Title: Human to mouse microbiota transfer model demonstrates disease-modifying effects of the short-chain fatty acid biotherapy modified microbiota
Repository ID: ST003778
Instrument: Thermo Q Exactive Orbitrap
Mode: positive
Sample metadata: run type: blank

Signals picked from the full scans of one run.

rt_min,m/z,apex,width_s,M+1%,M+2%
7.73,498.3422,1.0e5,23,-,-
7.73,173.1037,8.3e4,6,-,-
7.77,113.0904,1.3e5,55,-,-
7.77,159.1131,7.7e4,12,-,-
7.78,340.2043,1.4e5,10,-,-
7.78,160.1084,1.0e5,28,-,-
7.80,162.1241,1.9e5,124,-,-
7.80,421.1743,8.3e4,19,-,-
7.81,168.0660,1.2e5,45,-,-
7.81,128.1073,9.8e4,140,-,-
7.81,422.1831,9.1e4,7,-,-
7.83,288.1088,1.0e5,29,-,-
7.85,276.2270,1.5e5,98,-,-
7.85,499.3290,1.1e5,63,-,-
7.85,332.1868,7.7e4,15,-,-
7.85,153.0915,7.6e4,14,-,-
7.86,212.1650,9.9e4,19,-,-
7.86,237.1346,8.8e4,22,-,-
7.86,244.1184,8.7e4,15,-,-
7.88,143.0818,9.9e4,76,-,-
7.88,288.0936,8.9e4,13,-,-
7.89,188.0713,2.5e5,73,-,-
7.89,357.2831,1.2e5,11,-,-
7.89,212.1122,1.2e5,12,-,-
7.89,202.1079,1.0e5,74,-,-
7.89,464.8441,9.1e4,11,-,-
7.89,402.0157,8.3e4,6,-,-
7.89,230.1753,8.3e4,18,-,-
7.91,340.1917,2.4e5,20,-,-
7.91,120.0658,9.3e4,32,-,-
7.91,252.1587,7.8e4,90,-,-
7.91,224.1020,7.6e4,9,-,-
7.91,261.1598,7.5e4,11,-,-
7.92,203.1074,1.2e5,94,-,-
7.92,348.2577,1.2e5,25,-,-
7.92,156.1135,1.0e5,73,-,-
7.92,294.2190,9.7e4,48,-,-
7.92,215.1226,9.6e4,31,-,-
7.92,442.9026,9.1e4,8,-,-
7.92,334.8724,8.9e4,37,-,-
